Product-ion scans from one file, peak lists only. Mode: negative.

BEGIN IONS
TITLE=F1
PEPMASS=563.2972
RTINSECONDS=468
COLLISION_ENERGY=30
296.1616 3
340.1883 4
356.2306 3
400.2568 4
509.3089 42
510.3141 8
527.3197 100
528.3223 20
563.2962 30
END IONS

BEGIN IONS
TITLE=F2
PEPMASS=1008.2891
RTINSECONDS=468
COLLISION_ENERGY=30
228.0619 9
250.0437 11
283.1409 50
305.1223 10
347.0598 12
358.0627 18
376.0733 17
397.1841 38
398.0555 13
412.0733 10
455.0777 12
473.0896 100
474.0928 11
477.0608 34
478.0457 11
480.0733 9
495.0716 95
496.0738 9
512.2103 43
534.1918 20
610.0961 9
724.1402 9
END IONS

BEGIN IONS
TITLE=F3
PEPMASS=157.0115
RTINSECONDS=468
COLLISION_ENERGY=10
89.0240 100
157.0113 11
END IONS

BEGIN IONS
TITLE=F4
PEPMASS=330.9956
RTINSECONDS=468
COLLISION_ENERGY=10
194.9234 4
218.9814 20
262.8925 2
263.0076 100
264.0111 5
330.9951 10
END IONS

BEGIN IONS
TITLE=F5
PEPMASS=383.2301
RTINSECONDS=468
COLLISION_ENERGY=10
383.2293 100
END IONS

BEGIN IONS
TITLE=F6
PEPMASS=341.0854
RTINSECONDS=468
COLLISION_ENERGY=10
146.9822 1
252.8290 1
272.9279 1
341.0847 100
END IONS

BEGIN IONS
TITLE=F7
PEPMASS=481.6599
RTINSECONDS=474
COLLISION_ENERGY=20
128.0352 3
185.0566 2
283.1413 14
336.0812 3
354.0914 3
380.1571 3
397.1838 22
398.1870 4
451.1072 4
472.6537 31
473.1544 16
473.6552 4
481.6590 100
END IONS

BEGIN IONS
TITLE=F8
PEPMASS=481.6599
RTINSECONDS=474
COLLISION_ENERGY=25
74.0251 4
128.0357 16
184.0729 3
185.0570 13
207.0388 5
265.1306 14
275.0649 4
283.1413 100
284.1448 11
336.0812 16
354.0918 11
380.1571 9
397.1838 93
398.1868 17
433.0973 7
451.1078 31
452.1107 5
472.6538 38
473.1544 19
473.6523 6
481.6590 80
END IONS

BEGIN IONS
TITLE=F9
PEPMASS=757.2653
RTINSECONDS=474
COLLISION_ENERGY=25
128.0347 4
146.0452 3
167.0454 3
211.0357 7
226.0353 4
229.0459 2
243.0619 5
260.0881 3
283.1409 9
340.0782 100
341.0819 9
357.1050 4
358.0887 25
359.0920 2
375.1157 5
380.1568 9
398.1674 3
455.1053 3
739.2541 9
END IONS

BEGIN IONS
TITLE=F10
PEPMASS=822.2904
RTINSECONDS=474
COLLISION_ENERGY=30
128.0355 44
167.0460 8
181.0621 16
184.0726 6
185.0568 28
225.0512 7
227.0785 9
242.0782 6
275.1037 12
324.0943 5
332.1251 100
333.1282 11
350.1356 8
443.1569 20
461.1672 45
462.1709 6
479.1793 11
558.1846 6
559.1674 14
576.1935 40
577.1970 6
673.2103 11
END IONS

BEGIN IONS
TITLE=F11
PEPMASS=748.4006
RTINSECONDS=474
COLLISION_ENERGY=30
128.0350 20
232.1089 7
237.1347 6
238.1195 11
241.1191 44
242.1223 3
249.1356 29
255.1460 100
256.1495 5
265.0944 3
368.2296 6
369.2138 8
444.2740 4
488.2632 5
748.4008 8
END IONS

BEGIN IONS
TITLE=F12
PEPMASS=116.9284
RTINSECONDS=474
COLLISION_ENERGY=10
71.0501 5
74.0245 1
99.9254 1
116.9283 100
END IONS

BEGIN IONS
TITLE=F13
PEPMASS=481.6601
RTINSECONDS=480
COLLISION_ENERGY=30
74.0252 3
128.0358 14
167.0465 5
184.0729 5
185.0571 10
194.0938 3
207.0390 6
225.0503 3
265.1308 28
283.1413 100
284.1449 11
318.0708 4
336.0817 14
354.0923 7
397.1840 44
398.1869 8
433.0971 10
434.0818 3
451.1079 30
452.1116 6
472.6539 5
481.6589 8
END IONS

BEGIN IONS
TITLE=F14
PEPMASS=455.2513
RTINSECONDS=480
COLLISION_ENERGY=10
455.2504 100
END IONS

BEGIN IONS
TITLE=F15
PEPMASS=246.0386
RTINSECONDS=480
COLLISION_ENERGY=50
56.0138 5
83.9305 3
87.0081 3
96.9596 5
99.9255 17
100.9257 7
101.9238 4
111.9491 4
116.9282 47
118.9658 4
122.9585 3
126.9045 5
132.0451 21
134.0608 100
135.0640 7
152.9170 4
166.9100 4
172.8858 21
178.0507 16
183.9126 3
190.0356 5
192.0513 11
END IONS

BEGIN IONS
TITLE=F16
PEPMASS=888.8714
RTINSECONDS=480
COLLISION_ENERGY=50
93.0470 19
96.0103 30
99.0212 25
113.0368 28
114.0207 11
127.0525 11
131.0474 22
136.0528 10
154.0633 100
176.0476 16
180.1042 14
193.0741 36
203.0949 19
211.0847 21
215.0584 16
229.0741 18
246.1007 10
254.1517 12
260.1164 10
365.2314 16
422.2527 10
428.1334 19
END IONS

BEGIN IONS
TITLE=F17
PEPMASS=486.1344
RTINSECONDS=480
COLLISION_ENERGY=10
85.0282 1
113.0235 11
175.0240 8
350.9438 5
418.8621 1
418.8672 1
418.9271 2
486.1334 100
END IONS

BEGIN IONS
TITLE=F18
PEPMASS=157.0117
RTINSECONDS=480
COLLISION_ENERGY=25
57.9753 3
89.0242 100
99.9256 3
END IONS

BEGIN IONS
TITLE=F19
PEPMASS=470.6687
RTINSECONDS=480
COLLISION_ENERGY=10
461.6625 6
462.1636 3
470.6678 100
END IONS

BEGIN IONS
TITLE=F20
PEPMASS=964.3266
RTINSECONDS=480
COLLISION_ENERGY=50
96.0100 20
127.0522 14
128.0362 100
137.0729 18
141.0678 22
153.0678 18
167.0470 23
181.0607 26
185.0577 17
203.0446 55
207.0396 74
217.0603 20
218.0443 18
225.0508 38
231.0759 21
247.0344 22
265.1314 43
275.0658 14
283.1420 18
292.0922 54
318.0716 24
336.0822 22
END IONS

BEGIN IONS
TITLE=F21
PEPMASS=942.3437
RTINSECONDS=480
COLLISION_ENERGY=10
446.1527 1
924.3326 1
942.3425 100
END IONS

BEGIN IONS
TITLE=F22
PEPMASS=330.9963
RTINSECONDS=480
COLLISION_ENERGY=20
89.0244 2
104.9288 2
148.9186 4
172.9767 4
190.9869 2
218.9822 25
235.0132 4
262.8928 3
263.0083 100
264.0117 5
286.9147 2
END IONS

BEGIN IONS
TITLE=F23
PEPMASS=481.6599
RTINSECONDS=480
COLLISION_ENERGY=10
472.6535 3
473.1532 1
481.6588 100
END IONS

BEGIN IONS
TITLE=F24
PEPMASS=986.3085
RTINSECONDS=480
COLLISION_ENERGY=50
96.0102 16
113.0367 12
114.0207 11
127.0524 15
128.0364 23
137.0731 23
138.0571 20
141.0679 12
167.0472 17
181.0609 14
185.0578 13
189.0291 11
203.0448 36
204.0288 12
207.0397 100
229.0240 14
247.0337 18
260.1026 11
265.1316 62
283.1421 25
314.0745 13
358.0642 27
END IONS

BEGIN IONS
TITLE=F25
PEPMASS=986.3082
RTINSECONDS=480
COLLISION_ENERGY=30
211.0365 5
250.0449 5
283.1418 34
336.0818 7
347.0612 6
358.0639 20
368.0846 7
369.0432 6
376.0747 12
397.1844 32
411.0905 5
412.0736 8
451.1088 7
455.0800 12
456.0626 10
473.0904 100
474.0934 10
512.2112 14
534.1936 5
570.1063 20
588.1166 10
609.2269 6
END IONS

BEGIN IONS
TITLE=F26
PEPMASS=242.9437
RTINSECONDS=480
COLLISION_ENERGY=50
83.9309 10
90.9711 5
99.9255 5
118.9664 100
146.9612 56
END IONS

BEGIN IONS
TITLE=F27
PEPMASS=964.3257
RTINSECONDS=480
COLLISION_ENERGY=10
964.3245 100
END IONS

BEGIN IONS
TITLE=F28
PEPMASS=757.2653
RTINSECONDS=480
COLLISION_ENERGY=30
128.0349 13
146.0454 9
167.0458 7
181.0614 6
211.0357 17
226.0353 12
229.0462 6
243.0618 13
260.0885 3
265.1302 3
283.1408 24
308.0520 3
322.0676 4
340.0782 100
341.0818 9
357.1053 3
358.0887 21
380.1569 9
398.1680 4
END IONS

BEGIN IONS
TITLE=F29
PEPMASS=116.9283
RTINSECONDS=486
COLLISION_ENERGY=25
71.0501 2
99.9256 37
116.9282 100
END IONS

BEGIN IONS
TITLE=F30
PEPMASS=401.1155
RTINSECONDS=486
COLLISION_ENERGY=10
178.0507 3
221.8422 2
234.0203 1
290.0285 1
401.1149 100
END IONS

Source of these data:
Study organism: Homo sapiens
Study: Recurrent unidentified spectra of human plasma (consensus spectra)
